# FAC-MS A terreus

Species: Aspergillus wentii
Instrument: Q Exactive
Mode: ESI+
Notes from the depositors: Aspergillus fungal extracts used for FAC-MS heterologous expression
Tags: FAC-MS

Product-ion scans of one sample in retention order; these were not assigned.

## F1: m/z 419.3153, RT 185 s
mz <- c(57.0706, 71.0861, 85.1016, 149.0229, 150.0263, 214.9170, 232.9275)
intensity <- c(17, 34, 19, 100, 7, 6, 6)

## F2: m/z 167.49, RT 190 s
mz <- c(84.9600, 102.9704, 120.9807, 125.9860, 143.9964)
intensity <- c(100, 30, 7, 12, 3)

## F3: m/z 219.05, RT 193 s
mz <- c(84.9601, 89.0600, 136.9308, 141.9583, 147.0324, 154.9413, 163.9466, 172.9518, 173.0481, 177.9571, 190.9529, 190.9623, 191.0586, 195.9678, 219.0534)
intensity <- c(3, 3, 22, 2, 5, 100, 4, 81, 5, 6, 2, 8, 11, 4, 3)

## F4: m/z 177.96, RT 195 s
mz <- c(59.0498, 96.9611, 105.0335, 107.9504, 114.9714, 128.9505, 135.9449, 149.0229, 150.0262)
intensity <- c(4, 4, 2, 2, 3, 11, 7, 100, 13)

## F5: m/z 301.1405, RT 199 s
mz <- c(81.0704, 84.9601, 156.9743, 179.9903, 195.9581, 218.9100, 219.0277, 219.8974, 231.1012, 236.9202, 236.9305, 236.9404, 237.9076, 254.9410, 254.9524, 255.1737, 269.0436, 270.0471, 283.0593, 283.1685, 284.0623, 301.1406)
intensity <- c(3, 4, 9, 3, 4, 5, 3, 8, 3, 3, 5, 19, 9, 4, 9, 3, 100, 16, 19, 8, 3, 12)

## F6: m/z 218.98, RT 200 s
mz <- c(89.0600, 136.9308, 141.9582, 147.0325, 154.9412, 163.9465, 172.9518, 173.0480, 177.9570, 190.9527, 190.9622, 191.0585, 195.9677, 200.9242)
intensity <- c(3, 22, 3, 5, 100, 3, 82, 4, 6, 2, 8, 12, 5, 2)

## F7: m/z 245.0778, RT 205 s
mz <- c(60.0814, 84.9600, 90.9769, 95.0858, 126.0522, 141.0477, 143.0311, 161.9796, 179.9807, 179.9901, 180.9911, 181.9787, 181.9872, 200.1210, 203.0590, 203.9201, 204.0501, 204.9183, 221.9303, 222.9302, 226.8903, 245.0783)
intensity <- c(22, 15, 35, 13, 19, 100, 13, 11, 34, 46, 20, 18, 22, 42, 13, 28, 16, 19, 70, 12, 13, 36)

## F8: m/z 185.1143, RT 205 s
mz <- c(69.0704, 81.0703, 83.0859, 84.9601, 93.0702, 99.9694, 102.9704, 107.0857, 109.1013, 117.9797, 120.9807, 121.1011, 125.9861, 139.1114, 143.9965, 145.0090, 145.0343, 149.0957, 149.1322, 167.1063, 167.1427, 185.1144)
intensity <- c(3, 3, 2, 100, 3, 3, 30, 5, 2, 4, 7, 4, 34, 2, 10, 2, 4, 2, 5, 3, 3, 27)

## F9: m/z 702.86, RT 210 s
mz <- c(90.9769, 158.9637, 226.9508, 227.9543)
intensity <- c(47, 59, 100, 2)

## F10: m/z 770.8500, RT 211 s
mz <- c(90.9769, 158.9636, 226.9507, 227.9540)
intensity <- c(34, 51, 100, 3)

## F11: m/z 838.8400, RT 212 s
mz <- c(90.9769, 158.9636, 226.9508, 227.9539, 362.9249)
intensity <- c(25, 47, 100, 3, 4)

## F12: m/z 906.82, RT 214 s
mz <- c(90.9769, 122.9244, 158.9636, 226.9508, 227.9544, 242.9250, 362.9246)
intensity <- c(22, 2, 40, 100, 3, 2, 7)

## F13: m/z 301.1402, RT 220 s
mz <- c(96.9220, 164.9200, 164.9295, 186.9115, 204.9220, 245.0778, 254.8985, 269.0435, 270.0468, 283.0590, 283.1684, 301.1401)
intensity <- c(1, 55, 28, 60, 3, 14, 5, 20, 3, 4, 1, 100)

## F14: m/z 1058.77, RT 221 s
mz <- c(90.9769, 106.9507, 122.9244, 124.9224, 158.9636, 174.9375, 190.9113, 226.9508, 242.9247, 243.9278, 258.8986, 310.9115, 362.9245, 378.8988, 430.9128, 446.8867)
intensity <- c(18, 18, 16, 4, 28, 31, 3, 88, 100, 3, 4, 5, 19, 18, 13, 9)

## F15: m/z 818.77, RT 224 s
mz <- c(90.9770, 106.9507, 122.9244, 124.9226, 158.9637, 174.9376, 190.9114, 206.8854, 226.9509, 242.9248, 258.8987, 274.8725, 274.9406)
intensity <- c(8, 13, 100, 2, 11, 20, 26, 4, 17, 46, 39, 8, 2)

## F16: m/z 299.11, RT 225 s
mz <- c(179.0306, 211.0572, 212.0604, 225.0726, 271.0780, 284.0672, 299.1089)
intensity <- c(1, 11, 1, 4, 7, 1, 100)

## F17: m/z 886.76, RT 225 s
mz <- c(90.9769, 106.9507, 122.9244, 124.9225, 158.9637, 174.9376, 190.9115, 206.8851, 226.9509, 242.9248, 258.8987, 274.8725, 378.8994, 394.8731)
intensity <- c(8, 16, 100, 3, 10, 26, 31, 3, 20, 67, 59, 10, 4, 2)

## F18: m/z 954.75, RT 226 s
mz <- c(90.9770, 106.9507, 122.9244, 124.9226, 158.9637, 174.9376, 190.9115, 206.8855, 226.9509, 242.9248, 244.9231, 258.8987, 274.8723, 310.9120, 326.8851, 362.9253, 378.8984, 394.8738, 430.9128, 446.8875, 462.8601, 498.8998)
intensity <- c(10, 19, 100, 4, 13, 34, 32, 4, 30, 87, 3, 69, 11, 3, 3, 5, 9, 5, 4, 6, 3, 2)

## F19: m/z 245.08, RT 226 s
mz <- c(60.0815, 90.9770, 108.9488, 126.0248, 126.0524, 141.0478, 142.0514, 143.0312, 143.0438, 200.1212, 201.1250, 202.0684, 203.0521, 204.0555, 205.0677)
intensity <- c(9, 10, 11, 2, 5, 46, 4, 8, 2, 20, 3, 2, 100, 13, 9)

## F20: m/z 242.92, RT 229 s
mz <- c(60.0814, 90.9769, 106.9506, 120.9661, 122.9642, 141.0476, 175.0567, 200.1210, 203.0519)
intensity <- c(2, 5, 45, 2, 4, 13, 4, 6, 100)

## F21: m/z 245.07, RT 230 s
mz <- c(60.0814, 90.9770, 108.9487, 126.0522, 141.0476, 142.0510, 143.0311, 200.1210, 202.0680, 203.0519, 204.0554, 205.0565, 205.0676, 245.0736)
intensity <- c(2, 1, 2, 1, 11, 1, 2, 5, 2, 56, 8, 1, 5, 100)

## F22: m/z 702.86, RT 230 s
mz <- c(90.9770, 122.9244, 158.9637, 226.9508, 227.9542)
intensity <- c(43, 2, 58, 100, 3)

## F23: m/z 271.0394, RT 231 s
mz <- c(62.9823, 90.9769, 104.9923, 116.9922, 135.0025, 165.0006, 165.0129, 202.8853, 203.0520)
intensity <- c(3, 6, 100, 29, 10, 4, 5, 3, 23)

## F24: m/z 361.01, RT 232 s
mz <- c(62.9824, 90.9770, 104.9925, 116.9923, 135.0027, 172.9794, 180.9036, 185.0570, 240.9664)
intensity <- c(4, 4, 100, 15, 3, 11, 5, 3, 8)

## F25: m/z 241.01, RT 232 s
mz <- c(62.9824, 78.9561, 102.9768, 104.9924, 120.9662, 120.9871, 131.0077, 132.9660, 132.9869, 133.0234, 144.9869, 145.9902, 150.9765, 156.9868, 205.0079, 223.0183)
intensity <- c(12, 6, 2, 57, 100, 8, 2, 7, 3, 3, 57, 2, 3, 14, 12, 11)

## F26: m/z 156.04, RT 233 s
mz <- c(74.0969, 75.1003, 112.0523, 130.0626, 156.0417)
intensity <- c(17, 1, 3, 2, 100)

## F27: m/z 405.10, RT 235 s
mz <- c(62.9824, 104.9924, 116.9923, 135.0026, 165.0008, 165.0130, 225.0339)
intensity <- c(3, 100, 38, 16, 4, 10, 6)

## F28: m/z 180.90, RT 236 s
mz <- c(69.0341, 74.0969, 85.0288, 97.0285, 98.9755, 112.9668, 116.9858, 120.9660, 127.0387, 140.0677, 162.0755, 164.0913, 180.9033)
intensity <- c(4, 5, 4, 2, 3, 1, 1, 15, 2, 61, 4, 2, 100)

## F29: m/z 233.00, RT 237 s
mz <- c(96.9220, 104.9924, 143.0185, 164.9295, 186.9114)
intensity <- c(19, 61, 3, 100, 3)

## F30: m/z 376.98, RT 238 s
mz <- c(62.9824, 78.9561, 90.9770, 104.9924, 116.9922, 120.9661, 132.9660, 142.9689, 144.9869, 156.9869, 180.9034, 188.9532, 196.8773, 205.0079, 214.1656, 223.0183, 241.0288, 256.1761, 256.9402, 263.0107, 340.1969, 358.2068)
intensity <- c(3, 7, 4, 25, 5, 100, 7, 5, 30, 8, 7, 5, 9, 13, 9, 14, 39, 5, 5, 11, 5, 3)

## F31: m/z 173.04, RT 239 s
mz <- c(104.9924, 113.1073, 114.0912, 129.0305, 155.0310, 156.1127, 173.0416)
intensity <- c(15, 1, 1, 1, 1, 1, 100)

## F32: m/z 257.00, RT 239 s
mz <- c(104.1071, 120.9661, 123.0551, 124.0584, 136.9398, 140.0678, 141.0711, 148.9398, 160.9607, 220.9817, 257.0026)
intensity <- c(3, 6, 2, 2, 12, 100, 3, 3, 14, 2, 3)

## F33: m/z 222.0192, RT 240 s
mz <- c(86.0969, 96.9220, 104.1072, 104.9924, 105.1104, 118.0861, 144.9868, 149.0229, 162.9460, 164.9298, 203.0522, 204.0554, 222.0192)
intensity <- c(10, 2, 18, 3, 2, 1, 1, 3, 5, 7, 52, 5, 100)

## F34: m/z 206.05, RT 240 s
mz <- c(62.9824, 86.0968, 104.9925, 116.9923, 126.0886, 146.9719, 147.0026, 164.9298)
intensity <- c(10, 72, 35, 12, 11, 100, 13, 23)

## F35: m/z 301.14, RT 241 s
mz <- c(80.9483, 90.9769, 96.9220, 104.9925, 120.9871, 140.0678, 144.9869, 164.9201, 164.9296, 175.0572, 180.9035, 182.0782, 184.0937, 186.9115, 196.8775, 198.9849, 203.0522, 204.9220, 241.0286, 245.0780, 254.8988, 301.1401)
intensity <- c(21, 3, 69, 40, 3, 17, 3, 15, 46, 6, 37, 3, 4, 100, 10, 3, 8, 4, 4, 10, 6, 75)

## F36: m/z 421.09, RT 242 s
mz <- c(62.9824, 80.9483, 90.9770, 104.9924, 120.9662, 120.9871, 132.9660, 144.9869, 145.9902, 150.9764, 156.9868, 158.9637, 180.9034, 180.9869, 186.9973, 205.0079, 216.9223, 223.0183, 227.0497, 241.0288, 242.0322)
intensity <- c(4, 12, 11, 6, 33, 3, 7, 60, 2, 5, 15, 5, 4, 2, 2, 27, 4, 33, 2, 100, 6)

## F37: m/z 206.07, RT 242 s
mz <- c(62.9823, 80.9482, 86.0968, 104.9924, 116.9922, 119.0079, 126.0888, 146.9718, 147.0025, 164.9296, 177.0127, 206.0706)
intensity <- c(4, 5, 48, 13, 5, 5, 6, 88, 8, 8, 3, 100)

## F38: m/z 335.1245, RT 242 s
mz <- c(90.9769, 91.0546, 96.9219, 112.8957, 114.8929, 140.0677, 156.0416, 158.9635, 173.0416, 180.9034, 182.9011, 185.0416, 196.9515, 198.8655, 198.8752, 199.9899, 202.8850, 203.0520, 220.8572, 266.0927, 289.0198, 335.1237)
intensity <- c(6, 4, 4, 7, 26, 12, 16, 2, 7, 4, 5, 3, 2, 2, 18, 2, 2, 13, 5, 2, 5, 100)

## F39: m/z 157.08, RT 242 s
mz <- c(74.0970, 75.1003, 112.0524, 130.0626, 140.0678, 157.0831)
intensity <- c(45, 3, 8, 4, 4, 100)

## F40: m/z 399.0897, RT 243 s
mz <- c(80.9483, 82.9453, 90.9770, 104.9925, 112.8958, 142.9688, 158.9961, 176.9347, 180.9035, 182.9016, 203.0521, 206.0452, 219.0260, 219.0470, 220.0504, 236.1475, 245.0738, 257.0027, 261.0448, 263.0106, 272.9766, 308.1678)
intensity <- c(13, 11, 5, 3, 9, 3, 5, 3, 35, 3, 8, 7, 21, 100, 7, 4, 3, 4, 3, 9, 3, 3)

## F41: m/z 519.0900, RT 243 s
mz <- c(90.9769, 104.9924, 112.8957, 116.9922, 158.9216, 158.9637, 172.9793, 203.0520, 204.0553, 241.0287, 257.0026)
intensity <- c(36, 68, 5, 5, 3, 9, 28, 100, 5, 6, 4)

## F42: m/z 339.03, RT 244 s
mz <- c(90.9769, 104.9924, 116.9922, 144.9868, 156.0417, 158.9215, 158.9636, 172.9792, 186.9113, 196.8773, 202.8853, 203.0520, 204.0554, 222.0190, 223.0181, 241.0287)
intensity <- c(57, 85, 5, 4, 9, 38, 3, 18, 3, 3, 7, 100, 6, 4, 2, 5)

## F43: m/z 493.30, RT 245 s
mz <- c(90.9769, 96.9220, 104.9924, 107.9669, 112.8957, 118.0862, 139.9143, 164.9296, 196.8772, 205.0677, 214.1656, 222.0191, 227.0494, 245.0737, 256.1758, 257.0026, 272.9767, 278.9843, 340.1964, 358.2071, 376.2174, 377.2209)
intensity <- c(4, 3, 2, 4, 4, 4, 2, 4, 2, 2, 7, 3, 4, 13, 4, 4, 3, 2, 5, 5, 100, 14)

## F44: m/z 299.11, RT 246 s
mz <- c(80.9484, 96.9221, 104.9925, 112.8957, 140.0677, 144.9869, 156.0416, 156.9870, 158.9960, 179.0310, 180.9034, 205.0080, 206.0450, 211.0572, 214.0058, 223.0184, 225.0729, 241.0289, 242.0322, 271.0781, 272.0814, 299.1092)
intensity <- c(2, 1, 5, 2, 1, 10, 1, 3, 1, 1, 2, 4, 1, 13, 3, 5, 5, 17, 1, 8, 1, 100)

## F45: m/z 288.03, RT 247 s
mz <- c(106.9507, 107.9669, 120.9661, 122.9642, 132.9660, 150.9764, 203.0520, 204.0555, 205.0677)
intensity <- c(4, 100, 35, 4, 5, 3, 54, 4, 2)

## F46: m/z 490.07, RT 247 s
mz <- c(80.9483, 96.9221, 98.9191, 104.9925, 107.9669, 116.9923, 120.9662, 123.9406, 139.9144, 144.9869, 156.9869, 164.9297, 175.0573, 189.9694, 203.0520, 205.0079, 207.0233, 223.0184, 225.0339, 241.0289, 242.0321, 263.0108)
intensity <- c(3, 4, 3, 100, 10, 6, 4, 2, 11, 7, 2, 4, 11, 52, 4, 4, 4, 6, 5, 42, 4, 5)

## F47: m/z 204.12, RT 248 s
mz <- c(51.0136, 60.0451, 60.0815, 85.0288, 86.0321, 144.1016, 145.0492, 185.0414, 204.1227)
intensity <- c(9, 5, 17, 100, 4, 3, 13, 3, 57)

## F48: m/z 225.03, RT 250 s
mz <- c(62.9824, 104.9924, 116.9923, 135.0025, 139.9143, 140.0677, 150.0264, 185.0416, 188.0913, 206.0452, 206.1018, 207.0236)
intensity <- c(5, 100, 23, 3, 23, 2, 2, 36, 3, 4, 5, 3)

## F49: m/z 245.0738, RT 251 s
mz <- c(60.0815, 70.0657, 115.0866, 116.0899, 130.0498, 141.0478, 143.0312, 200.1212, 202.0680, 203.0521, 204.0555, 205.0569, 205.0678, 226.1182, 245.0738)
intensity <- c(2, 3, 14, 1, 1, 7, 2, 3, 2, 49, 7, 1, 5, 1, 100)

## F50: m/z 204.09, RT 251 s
mz <- c(60.0451, 60.0815, 85.0288, 86.0321, 126.0548, 144.1016, 145.0492, 149.0230, 204.0865)
intensity <- c(13, 17, 100, 3, 2, 4, 12, 3, 4)

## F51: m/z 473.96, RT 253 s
mz <- c(107.9670, 112.8958, 123.9407, 142.9479, 160.9608, 164.9302, 175.0575, 180.9036, 196.8773, 203.0519, 205.0679, 206.0454, 208.9179, 241.0289, 245.0738, 257.0030, 288.0922, 389.1161)
intensity <- c(4, 5, 100, 8, 3, 2, 2, 4, 3, 2, 2, 17, 6, 2, 4, 11, 3, 5)

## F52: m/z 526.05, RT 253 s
mz <- c(80.9483, 107.9669, 112.8958, 139.9143, 164.9297, 165.9251, 175.0573, 180.9035, 196.8775, 198.8755, 203.0522, 204.0556, 222.0192, 245.0738)
intensity <- c(100, 11, 2, 6, 4, 13, 6, 3, 10, 3, 81, 4, 5, 3)

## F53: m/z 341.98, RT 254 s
mz <- c(85.0288, 114.8930, 127.0388, 139.9143, 144.9869, 156.9869, 158.9216, 160.9198, 160.9607, 205.0080, 220.9817, 222.0191, 223.0182, 238.9922, 241.0288, 247.0512, 257.0027, 258.0061, 288.1069, 301.1401, 306.1174, 324.1278)
intensity <- c(11, 3, 5, 7, 15, 5, 6, 4, 51, 6, 20, 15, 8, 18, 22, 4, 100, 6, 4, 5, 19, 3)

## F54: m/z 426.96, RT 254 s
mz <- c(123.9408, 139.9144, 144.9869, 156.9869, 158.9218, 160.9608, 180.9035, 182.9016, 203.0522, 205.0079, 206.0454, 220.9818, 222.0193, 223.0183, 238.9924, 241.0289, 245.0739, 246.0775, 247.0594, 247.0781, 257.0028, 258.0063)
intensity <- c(3, 19, 14, 3, 3, 25, 24, 10, 3, 7, 9, 10, 21, 8, 10, 37, 34, 13, 3, 3, 100, 5)

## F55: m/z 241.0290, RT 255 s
mz <- c(61.0403, 62.9824, 69.0705, 72.0449, 83.0860, 95.0859, 97.1015, 102.9769, 104.9925, 120.9872, 131.0078, 132.9870, 133.0234, 139.9143, 144.9869, 145.9903, 156.9869, 191.0387, 200.0437, 205.0079, 223.0184, 241.0290)
intensity <- c(10, 19, 4, 3, 4, 2, 3, 4, 16, 11, 3, 5, 5, 9, 100, 4, 22, 3, 3, 18, 18, 15)

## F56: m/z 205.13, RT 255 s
mz <- c(60.0451, 60.0815, 85.0288, 86.0321, 86.0968, 97.0287, 144.0653, 144.1016, 145.0492, 146.9718, 149.0230, 205.1261)
intensity <- c(7, 16, 100, 9, 4, 3, 2, 4, 11, 5, 4, 11)

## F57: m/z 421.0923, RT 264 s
mz <- c(62.9824, 104.9924, 120.9871, 142.9477, 144.9868, 145.9902, 149.0230, 156.9868, 186.9972, 203.0520, 205.0078, 223.0183, 224.0217, 241.0287, 242.0321)
intensity <- c(4, 3, 3, 25, 58, 2, 3, 16, 2, 2, 27, 32, 2, 100, 6)

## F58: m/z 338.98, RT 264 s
mz <- c(61.0403, 62.9823, 142.9476, 144.9868, 156.9869, 158.9216, 159.0275, 159.0624, 174.9911, 175.0571, 176.0654, 191.0383, 203.0522, 205.0078, 206.0457, 223.0183, 241.0288, 242.0322)
intensity <- c(4, 2, 6, 32, 7, 100, 4, 4, 3, 2, 7, 2, 5, 15, 2, 16, 44, 3)

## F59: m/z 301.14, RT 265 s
mz <- c(80.9483, 104.1071, 118.0862, 158.9960, 180.9033, 182.0783, 184.0633, 198.9848, 200.9742, 203.0520, 204.0554, 205.1218, 216.9479, 219.0282, 231.1011, 239.0628, 269.0435, 270.0470, 273.1845, 283.0594, 283.1684, 301.1399)
intensity <- c(8, 3, 9, 3, 6, 4, 2, 3, 3, 100, 7, 3, 16, 2, 3, 3, 81, 14, 2, 5, 7, 13)

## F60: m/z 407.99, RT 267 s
mz <- c(139.9144, 141.9124, 142.9478, 143.0312, 164.9296, 196.9517, 202.0681, 203.0521, 204.0555, 205.0677, 222.0191, 227.0632, 228.0471, 245.0739, 256.9725)
intensity <- c(2, 2, 17, 15, 100, 3, 5, 29, 2, 5, 6, 9, 9, 3, 3)

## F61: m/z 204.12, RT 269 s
mz <- c(60.0451, 60.0815, 85.0288, 86.0322, 96.0447, 97.0287, 126.0548, 144.0651, 144.1016, 145.0492, 149.0231, 204.1226)
intensity <- c(19, 17, 100, 3, 3, 4, 3, 2, 4, 13, 4, 57)

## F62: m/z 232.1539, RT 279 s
mz <- c(60.0814, 85.0288, 86.0321, 114.0550, 140.0702, 142.0496, 144.1016, 168.0652, 173.0804, 214.1432, 232.1537)
intensity <- c(11, 100, 4, 2, 3, 2, 2, 3, 18, 4, 47)

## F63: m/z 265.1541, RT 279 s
mz <- c(60.0815, 69.0340, 81.0703, 85.0288, 95.0857, 97.0286, 98.9755, 101.0235, 122.0712, 132.0804, 137.0681, 144.9805, 158.9960, 172.9519, 177.0907, 206.0142, 219.1486, 220.1522, 221.0893, 246.1695, 248.0999, 265.1539)
intensity <- c(1, 1, 1, 1, 1, 1, 1, 1, 2, 1, 1, 1, 2, 1, 1, 2, 20, 2, 1, 1, 1, 100)
